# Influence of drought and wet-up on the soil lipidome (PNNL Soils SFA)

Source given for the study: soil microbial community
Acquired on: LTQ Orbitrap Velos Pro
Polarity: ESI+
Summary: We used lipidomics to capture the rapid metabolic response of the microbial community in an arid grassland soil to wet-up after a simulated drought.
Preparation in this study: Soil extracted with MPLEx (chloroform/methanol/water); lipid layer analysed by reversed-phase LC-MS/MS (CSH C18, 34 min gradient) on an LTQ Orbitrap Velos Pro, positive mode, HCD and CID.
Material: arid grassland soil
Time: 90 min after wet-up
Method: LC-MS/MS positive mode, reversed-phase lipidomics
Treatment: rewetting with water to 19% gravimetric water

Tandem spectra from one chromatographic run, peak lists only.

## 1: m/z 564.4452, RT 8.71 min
371.177 : 163
429.391 : 152
441.375 : 275
479.410 : 224
495.363 : 186
496.354 : 999
497.445 : 865
529.511 : 703
546.440 : 737
547.403 : 566

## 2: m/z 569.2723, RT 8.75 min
293.124 : 308
359.189 : 339
365.213 : 175
481.390 : 297
483.374 : 186
500.349 : 251
501.356 : 790
513.291 : 830
550.422 : 285
551.450 : 999

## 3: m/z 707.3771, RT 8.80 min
567.340 : 153
571.268 : 227
583.315 : 195
594.501 : 225
605.326 : 296
619.316 : 130
639.257 : 999
651.363 : 219
688.747 : 187
689.501 : 613

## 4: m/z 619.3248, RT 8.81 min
261.072 : 94
343.189 : 999
409.274 : 462
493.378 : 542
495.348 : 523
549.382 : 86
551.404 : 505
563.300 : 827
583.571 : 80
601.458 : 681

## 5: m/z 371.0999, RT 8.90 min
149.044 : 50
247.096 : 196
259.096 : 51
266.999 : 999
268.977 : 47
281.050 : 142
285.009 : 762
315.159 : 173
339.036 : 45
355.069 : 927

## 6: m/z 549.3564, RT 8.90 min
133.101 : 615
293.138 : 999
337.179 : 280
355.190 : 372
393.241 : 362
395.221 : 320
413.231 : 483
425.231 : 348
481.293 : 504
549.352 : 508

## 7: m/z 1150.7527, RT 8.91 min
846.612 : 94
1005.797 : 216
1081.688 : 77
1082.749 : 124
1092.636 : 74
1106.672 : 86
1114.779 : 140
1118.763 : 136
1132.760 : 999
1133.904 : 116

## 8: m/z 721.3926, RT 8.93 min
513.231 : 100
569.378 : 112
581.293 : 263
585.347 : 153
597.315 : 130
619.357 : 466
637.325 : 149
653.298 : 999
665.318 : 213
703.488 : 453

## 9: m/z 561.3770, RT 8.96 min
144.959 : 173
176.978 : 999
251.023 : 94
493.318 : 51
543.362 : 111
561.383 : 104

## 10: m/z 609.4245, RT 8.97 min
510.393 : 194
541.435 : 94
551.317 : 999
553.339 : 42
573.460 : 78
590.405 : 86
591.408 : 544
609.423 : 211

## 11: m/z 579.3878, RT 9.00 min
369.210 : 184
387.245 : 93
425.278 : 113
443.316 : 123
455.269 : 143
493.338 : 310
509.395 : 105
511.265 : 999
560.429 : 115
561.406 : 811

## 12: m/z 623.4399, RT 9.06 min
479.314 : 53
510.410 : 48
555.369 : 59
565.395 : 999
567.398 : 51
605.387 : 358

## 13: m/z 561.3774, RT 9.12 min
144.971 : 168
176.958 : 999
251.013 : 94
493.277 : 70
543.438 : 124
561.386 : 110

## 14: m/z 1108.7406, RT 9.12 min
643.401 : 407
661.408 : 621
799.540 : 140
943.600 : 108
1039.572 : 111
1040.650 : 78
1064.597 : 69
1072.681 : 90
1076.714 : 85
1090.742 : 999

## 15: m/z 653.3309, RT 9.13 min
506.276 : 172
513.251 : 247
567.265 : 121
569.264 : 507
584.335 : 146
585.343 : 999
595.410 : 154
597.287 : 314
634.609 : 260
635.452 : 840

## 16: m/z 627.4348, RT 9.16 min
559.433 : 85
568.769 : 117
569.430 : 999
571.357 : 53
591.389 : 113
609.395 : 839
610.305 : 63

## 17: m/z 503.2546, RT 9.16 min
133.039 : 999
187.078 : 79
369.131 : 121
435.320 : 45
444.412 : 74
467.343 : 53
484.427 : 70
485.377 : 334
486.460 : 50

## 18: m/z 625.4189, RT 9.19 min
499.223 : 119
549.469 : 76
557.314 : 205
566.408 : 143
567.355 : 749
569.207 : 279
589.443 : 98
606.643 : 78
607.403 : 999
608.248 : 90

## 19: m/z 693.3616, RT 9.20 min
567.357 : 149
569.264 : 183
605.321 : 728
624.539 : 180
625.358 : 865
635.465 : 192
637.290 : 344
657.517 : 118
674.516 : 312
675.450 : 999

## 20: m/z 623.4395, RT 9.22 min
555.372 : 68
565.330 : 999
605.464 : 292

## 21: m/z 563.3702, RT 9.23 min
151.039 : 228
177.054 : 764
178.058 : 419
291.158 : 156
307.154 : 199
355.190 : 313
371.184 : 665
439.247 : 276
495.309 : 430
563.376 : 999

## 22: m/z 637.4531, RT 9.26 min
425.316 : 58
493.341 : 185
561.398 : 999
569.408 : 49
579.363 : 240
619.486 : 114

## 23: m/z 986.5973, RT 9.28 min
121.100 : 353
129.054 : 394
464.711 : 252
551.297 : 256
574.164 : 289
595.420 : 268
791.404 : 269
908.493 : 302
950.560 : 365
968.566 : 999

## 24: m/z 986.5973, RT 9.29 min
483.266 : 320
917.604 : 79
918.635 : 108
928.737 : 122
950.624 : 175
951.700 : 66
954.577 : 127
967.813 : 183
968.735 : 999
969.785 : 143

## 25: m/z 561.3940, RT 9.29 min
177.036 : 297
303.122 : 229
369.193 : 123
423.272 : 61
425.284 : 352
427.223 : 87
437.283 : 141
491.368 : 70
493.303 : 999
543.413 : 311

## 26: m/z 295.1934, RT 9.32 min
111.151 : 53
123.149 : 45
151.126 : 46
225.156 : 54
239.021 : 465
249.177 : 72
259.210 : 106
267.175 : 54
277.161 : 999
278.186 : 62

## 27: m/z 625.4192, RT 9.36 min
512.495 : 110
557.374 : 213
566.776 : 90
567.475 : 530
569.387 : 172
589.406 : 119
597.414 : 131
606.603 : 82
607.474 : 999
608.505 : 68

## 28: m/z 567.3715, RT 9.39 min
135.117 : 81
285.148 : 136
291.158 : 77
303.159 : 60
341.210 : 132
357.205 : 186
359.221 : 136
375.215 : 999
429.262 : 57
443.278 : 111

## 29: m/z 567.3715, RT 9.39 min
341.238 : 58
359.264 : 95
375.213 : 141
431.308 : 199
443.320 : 336
481.337 : 63
498.547 : 167
499.363 : 999
523.331 : 139
549.413 : 244

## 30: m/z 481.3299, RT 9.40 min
273.112 : 105
289.153 : 75
345.211 : 138
357.201 : 213
411.316 : 78
413.221 : 999
425.267 : 53
463.354 : 299
